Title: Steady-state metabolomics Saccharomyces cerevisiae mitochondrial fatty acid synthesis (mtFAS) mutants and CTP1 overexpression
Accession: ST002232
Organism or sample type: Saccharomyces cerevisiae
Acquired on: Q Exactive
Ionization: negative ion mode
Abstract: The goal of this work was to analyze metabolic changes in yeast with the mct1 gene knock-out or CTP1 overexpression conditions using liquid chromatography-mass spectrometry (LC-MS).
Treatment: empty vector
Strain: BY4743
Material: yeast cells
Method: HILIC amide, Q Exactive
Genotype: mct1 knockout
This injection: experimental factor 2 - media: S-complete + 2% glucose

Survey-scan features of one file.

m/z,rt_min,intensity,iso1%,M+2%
232.083,10.14,2.9e6,-,-
262.093,10.16,1.6e6,-,-
191.076,10.16,1.4e6,-,-
89.025,10.17,9.7e6,-,-
89.025,10.24,9.8e6,-,-
89.025,10.26,9.5e6,-,-
74.025,10.28,7.6e6,-,-
261.073,10.29,3.2e6,-,-
106.041,10.29,3.4e6,-,-
118.055,10.30,1.9e6,-,-
130.051,10.35,1.9e6,-,-
89.025,10.36,1.0e7,-,-
106.041,10.36,4.4e6,6,-
89.025,10.40,8.8e6,-,-
242.080,10.41,7.7e6,-,-
133.014,10.45,3.4e6,-,-
194.906,10.46,2.1e6,-,-
106.041,10.47,3.2e6,-,-
127.052,10.47,1.7e6,-,-
78.959,10.47,1.7e6,-,-
125.001,10.48,1.6e6,-,-
134.895,10.49,7.4e6,-,-
259.130,10.51,1.4e6,14,-
171.078,10.51,1.3e6,-,-
377.086,10.52,3.5e6,-,-
349.162,10.52,2.2e6,16,-
292.104,10.53,2.9e6,14,-
89.025,10.54,9.1e6,-,-
128.036,10.54,4.0e6,-,-
89.025,10.56,9.7e6,-,-
249.055,10.56,3.5e6,-,-
258.182,10.56,3.2e6,14,-
74.027,10.57,3.7e6,-,-
106.041,10.59,4.1e6,5,-
89.025,10.59,9.0e6,-,-
71.014,10.62,1.0e7,-,-
134.018,10.64,5.2e6,-,-
72.993,10.66,1.6e6,-,-
89.025,10.68,8.9e6,-,-
275.022,10.68,5.0e6,10,-
331.948,10.68,1.9e6,-,-
300.018,10.69,2.0e6,-,-
274.025,10.69,1.4e6,-,-
113.025,10.69,7.3e6,-,-
106.041,10.70,2.4e6,-,-
386.969,10.72,7.2e6,14,-
355.034,10.72,1.5e6,-,-
128.040,10.72,4.5e6,-,-
380.029,10.73,3.2e6,-,-
422.111,10.74,3.1e6,-,-
321.063,10.74,2.9e6,-,-
263.071,10.74,1.9e6,-,-
178.884,10.74,1.9e6,-,-
224.926,10.74,1.6e6,-,-
267.011,10.75,3.1e6,12,-
231.099,10.75,2.8e6,-,-
441.034,10.75,2.7e6,-,-
483.116,10.76,2.1e6,25,-
622.220,10.76,1.9e6,-,-
467.117,10.76,2.8e6,19,-
236.060,10.76,1.4e6,-,-
168.028,10.77,2.4e6,-,-
133.018,10.78,7.2e6,-,-
281.107,10.78,3.0e6,-,-
353.018,10.79,1.9e6,-,-
407.947,10.79,1.5e6,-,-
106.041,10.80,4.2e6,-,-
337.023,10.80,9.4e6,14,-
99.926,10.80,2.9e6,-,-
227.961,10.80,2.7e6,-,-
127.052,10.80,6.3e6,-,-
499.076,10.80,3.7e6,-,-
292.140,10.80,2.6e6,-,-
368.959,10.80,1.6e6,-,-
146.040,10.81,2.5e6,-,-
466.066,10.83,1.7e6,-,-
115.921,10.83,7.0e6,-,-
450.107,10.83,4.4e6,-,-
232.083,10.83,3.0e6,-,-
282.065,10.83,2.6e6,-,-
326.091,10.84,2.1e6,-,-
297.022,10.85,4.4e6,-,-
438.071,10.85,8.4e6,22,-
133.018,10.85,7.8e6,-,-
436.092,10.85,3.6e6,-,-
146.066,10.85,3.1e6,-,-
202.109,10.85,2.7e6,-,-
188.093,10.85,2.0e6,-,-
278.124,10.85,1.8e6,-,-
101.025,10.86,8.5e6,-,-
487.178,10.87,4.2e6,22,-
146.040,10.87,3.7e6,-,-
182.987,10.87,1.6e6,-,-
148.044,10.88,1.8e6,-,-
106.041,10.88,5.1e6,-,-
245.971,10.88,4.9e6,-,-
160.062,10.88,2.2e6,-,-
158.046,10.89,1.7e6,-,-
128.031,10.89,1.6e6,-,-
113.025,10.90,5.6e6,-,-
304.013,10.90,4.9e6,-,-
314.097,10.90,2.4e6,17,-
262.093,10.90,1.8e6,-,-
146.040,10.90,6.6e6,-,-
127.056,10.90,1.6e6,-,-
303.029,10.91,3.5e6,13,-
84.046,10.91,2.0e6,-,-
157.062,10.91,1.4e6,-,-
103.060,10.92,5.1e6,-,-
146.066,10.92,5.5e6,-,-
351.014,10.92,2.2e6,-,-
473.090,10.93,2.2e6,29,-
174.971,10.93,2.6e6,-,-
128.031,10.93,2.0e6,-,-
201.052,10.93,2.0e6,-,-
187.073,10.93,1.8e6,-,-
82.030,10.93,1.5e6,-,-
383.059,10.94,2.1e6,-,-
331.055,10.94,3.8e6,-,-
348.034,10.94,2.7e6,-,-
119.035,10.94,2.0e6,-,-
128.055,10.94,1.5e6,-,-
104.036,10.94,4.0e6,-,-
176.057,10.94,1.6e6,-,-
132.030,10.95,1.1e7,-,-
146.055,10.95,2.2e6,-,-
125.036,10.96,3.4e6,-,-
131.046,10.96,3.2e6,-,-
697.147,10.96,3.0e6,-,-
307.114,10.96,1.8e6,-,-
188.057,10.96,1.7e6,-,-
109.041,10.96,3.2e6,-,-
100.934,10.97,4.9e6,-,-
349.019,10.97,4.6e6,-,-
315.069,10.97,2.6e6,-,-
315.081,10.97,1.0e7,15,-
331.046,10.97,2.2e6,-,-
101.025,10.98,1.0e7,-,-
85.030,10.98,5.2e6,8,-
308.098,10.98,1.6e6,-,-
131.046,10.99,7.1e6,-,-
382.100,11.00,1.1e7,15,-
113.036,11.00,4.9e6,-,-
165.960,11.00,3.1e6,-,-
184.971,11.00,1.7e6,-,-
444.118,11.00,1.4e6,-,-
127.056,11.00,1.4e6,-,-
306.062,11.00,1.3e6,-,-
148.050,11.01,8.3e6,-,-
147.043,11.01,4.5e6,-,-
273.092,11.01,1.3e6,-,-
328.058,11.01,2.3e6,-,-
100.041,11.01,1.6e6,-,-
146.052,11.01,9.2e6,-,-
129.043,11.01,1.8e6,-,-
160.007,11.02,1.9e6,-,-
143.046,11.02,1.8e6,-,-
106.041,11.02,1.7e6,-,-
132.034,11.02,9.3e6,-,-
254.078,11.03,5.8e6,-,-
128.031,11.03,2.2e6,-,-
129.043,11.03,2.0e6,-,-
288.120,11.03,1.6e6,-,-
177.034,11.03,1.5e6,-,-
288.066,11.04,7.5e6,12,7
82.030,11.04,1.6e6,-,-
179.046,11.04,1.6e6,-,-
113.036,11.04,9.0e6,-,-
162.041,11.04,8.7e6,10,-
350.016,11.04,2.8e6,-,-
359.030,11.04,2.0e6,-,-
112.938,11.04,9.0e6,-,-
406.002,11.04,3.1e6,24,-
246.043,11.04,2.4e6,-,-
325.991,11.04,1.5e6,-,-
262.002,11.05,2.0e6,-,-
357.035,11.05,5.9e6,-,-
335.003,11.06,3.2e6,-,-
344.032,11.06,1.7e6,-,-
358.032,11.07,5.5e6,-,-
336.001,11.08,5.9e6,-,-
263.070,11.08,2.1e6,-,-
131.051,11.08,2.5e6,-,-
335.017,11.08,1.7e6,-,-
89.025,11.09,3.0e6,-,-
301.065,11.09,2.9e6,-,-
112.938,11.09,1.1e7,-,-
362.994,11.10,3.6e6,-,-
146.065,11.10,2.0e6,-,-
366.048,11.10,3.9e6,-,-
321.001,11.10,2.4e6,-,-
106.041,11.10,2.2e6,-,-
111.020,11.11,2.2e6,-,-
132.023,11.11,1.8e6,-,-
321.049,11.11,1.6e6,-,-
95.025,11.12,4.2e6,-,-
253.987,11.12,2.0e6,-,-
420.235,11.12,1.8e6,-,-
72.009,11.12,5.5e6,-,-
132.025,11.13,6.3e6,-,-
